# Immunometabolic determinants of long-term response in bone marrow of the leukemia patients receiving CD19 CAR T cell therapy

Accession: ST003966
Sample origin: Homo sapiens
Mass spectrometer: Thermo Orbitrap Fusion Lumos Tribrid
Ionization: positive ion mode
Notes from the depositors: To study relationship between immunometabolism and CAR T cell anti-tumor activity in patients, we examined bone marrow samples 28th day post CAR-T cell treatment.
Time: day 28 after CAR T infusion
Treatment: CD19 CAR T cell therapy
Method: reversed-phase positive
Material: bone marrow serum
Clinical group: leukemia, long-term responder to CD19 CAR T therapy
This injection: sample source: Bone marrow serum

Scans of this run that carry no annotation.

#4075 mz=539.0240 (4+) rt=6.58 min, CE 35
129.1017 8
136.0752 100
137.0786 8
158.0918 10
173.1280 61
175.1186 11
201.1228 16
223.1075 12
230.6290 16
232.1401 68
347.1668 91
348.1696 13
460.2510 61
461.2534 20
534.7715 10
535.0211 11
601.3067 10
623.3145 16
657.8475 11
658.3493 12
710.3467 15
722.3694 20
722.8722 27
723.3714 9
756.8793 23
757.3824 22
757.8823 16
765.8859 43
766.3867 47
766.8872 23
838.4131 11
838.9130 20
839.4118 9
847.4158 17
847.9174 26
848.4211 13

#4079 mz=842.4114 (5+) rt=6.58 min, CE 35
120.0805 26
129.1020 15
176.1068 7
177.1020 7
178.2894 6
187.0711 6
221.1284 93
222.1317 11
232.1403 42
249.1232 18
839.0095 6
839.2114 7
839.4078 10
842.4122 100
854.9457 10
855.4478 9
908.4550 7
908.7064 6
954.9711 14
955.2211 21
955.4716 10
976.7281 12
976.9797 16
977.2305 8
986.7308 11
986.9811 9
990.7336 34
990.9839 79
991.2343 98
991.4845 70
991.7348 27
1077.0394 15
1077.5406 19
1078.0428 10
1141.5874 6
1211.2705 8

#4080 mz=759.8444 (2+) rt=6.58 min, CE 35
120.0805 19
169.0605 14
170.0445 8
175.1188 20
187.0711 35
238.0820 47
244.0925 8
256.0925 12
267.1086 8
274.1027 7
295.1037 45
313.1142 18
359.1193 11
388.2297 10
424.1457 13
442.1562 30
445.2511 59
446.2540 7
499.1777 7
574.2933 46
575.2947 9
596.1940 16
614.2036 31
632.3011 14
645.3300 100
646.3320 16
750.8379 15
751.3386 10
874.3544 25
875.3578 7
905.4810 38
906.4832 12
945.3925 13
1020.5090 13
1077.5284 39
1078.5299 14

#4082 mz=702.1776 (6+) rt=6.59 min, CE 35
120.0805 30
129.1020 21
136.0754 19
184.0715 7
187.0711 12
221.1284 100
222.1317 14
232.1403 46
249.1231 22
347.1672 13
460.2514 12
699.5099 9
699.6777 14
710.3464 10
781.7859 8
792.9890 22
793.1895 77
793.3893 83
793.5898 46
793.7903 28
862.1870 11
862.4406 9
890.9462 9
891.1958 13
908.4530 12
908.7045 29
908.9554 19
909.2054 13
909.4551 11
940.9654 9
954.9713 9
955.2205 20
955.4719 18
955.7205 9
955.9725 9
1077.5409 12

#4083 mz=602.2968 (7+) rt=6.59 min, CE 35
120.0802 21
129.1016 16
136.0751 79
149.6157 10
187.0707 9
221.1279 91
232.1398 47
249.1226 21
347.1662 83
348.1689 10
460.2502 44
599.5795 13
599.7219 13
599.8651 14
600.0082 16
602.2952 100
660.8226 11
660.9900 37
661.1570 34
661.3245 40
661.4916 15
710.3441 10
714.7474 11
717.9484 11
718.1486 21
718.3492 21
718.5496 19
718.7507 12
726.9632 9
747.1602 12
747.3596 15
747.5613 12
750.5603 10
750.7617 22
750.9613 16
751.1613 21

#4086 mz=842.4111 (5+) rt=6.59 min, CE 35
120.0805 10
129.1019 9
178.2821 6
178.2919 17
221.1284 43
222.1317 4
232.1404 19
249.1229 8
761.0582 4
833.8118 3
839.4079 5
842.4113 100
854.9451 7
855.4500 5
861.9383 3
908.4498 4
908.7101 3
954.7184 4
954.9716 12
955.2218 7
955.7236 3
976.4794 3
976.7281 5
976.9781 5
986.4812 6
990.7330 25
990.9831 51
991.2336 31
991.4848 10
991.7350 7
1077.0382 8
1077.5377 9
1078.0419 4
1141.0864 5
1210.9387 4
1243.9365 5

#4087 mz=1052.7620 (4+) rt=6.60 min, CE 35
117.0001 11
117.0280 18
117.0558 14
117.0836 10
120.0804 24
129.1018 14
221.1284 100
222.1320 13
232.1403 64
249.1230 21
854.9476 15
855.4495 23
991.2371 16
991.4877 10
1028.0049 18
1028.2554 13
1052.7642 85
1077.0399 12
1077.5417 16
1149.2516 17
1149.5880 13
1187.5925 10
1210.9398 11
1211.2722 16
1211.6062 13
1272.9689 10
1273.2965 14
1273.6292 15
1302.3018 11
1315.6398 11
1320.6466 11
1320.9825 39
1321.3149 50
1321.6483 45
1321.9806 31
1322.3177 14

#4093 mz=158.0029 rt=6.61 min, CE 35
41.0385 3
43.0178 2
43.0541 1
46.0285 2
55.9341 2
56.9645 5
57.0696 2
60.9862 20
63.0020 4
67.0537 2
70.0649 4
74.9373 3
75.9350 9
78.9967 100
80.9446 5
93.9457 3
95.0851 5
97.0072 90
98.9551 2
102.0126 2
105.9536 2
106.9915 49
116.9614 2
116.9657 3
120.0229 2
121.0135 2
122.9529 2
125.0020 23
128.0836 2

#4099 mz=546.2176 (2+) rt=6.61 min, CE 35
84.0440 11
87.0552 4
102.0547 8
120.0803 100
121.0838 7
138.0774 3
166.0858 91
167.0889 7
175.0343 5
177.1018 16
178.2847 4
178.2920 5
181.8466 3
183.7047 3
223.1074 65
224.1106 6
228.3298 3
230.0769 6
240.1338 10
244.0917 3
334.1395 7
337.1481 4
352.1502 5
354.1779 3
373.1350 6
382.1706 10
435.1671 3
488.1592 4
497.1974 13
498.1983 3
593.2335 4
611.2409 12
740.2836 18
741.2843 5
852.3011 4
1062.5533 4

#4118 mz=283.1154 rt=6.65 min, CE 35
55.9489 24
69.0696 27
82.9091 24
89.0594 89
123.0802 28
173.0393 42
232.0082 38
283.1146 100

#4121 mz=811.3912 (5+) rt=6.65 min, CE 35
120.0805 6
129.1020 3
136.0754 14
156.0290 3
173.0552 2
177.1021 2
178.2834 3
178.2933 3
191.0660 8
221.1283 30
222.1315 3
249.1230 8
796.3849 5
796.5856 6
796.7819 2
807.7890 4
807.9891 3
811.3907 100
951.7064 9
951.9567 21
952.2076 17
952.4590 7
966.4722 4
966.7206 3
966.9716 2
1003.4949 2
1084.5261 2
1107.2013 2
1107.5359 3
1107.8661 3
1113.2032 3
1113.5391 7
1113.8722 4
1161.8901 2
1167.8917 5
1196.2452 2

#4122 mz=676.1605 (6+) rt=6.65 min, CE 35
120.0803 19
136.0753 88
173.0554 17
191.0660 68
221.1283 100
249.1232 25
663.8238 18
663.9910 23
664.1579 23
746.9634 19
747.1628 20
747.3646 14
747.5630 22
750.5643 25
750.7633 38
750.9655 36
751.1652 42
751.3655 15
773.3810 29
773.5820 36
773.7831 26
773.9821 18
796.3862 29
796.5866 29
796.7888 40
897.6909 18
933.4531 21
933.7034 24
933.9551 18
934.2032 16
937.9538 17
938.2041 24
938.4542 29
938.7040 28
1107.5377 15
1113.8779 18
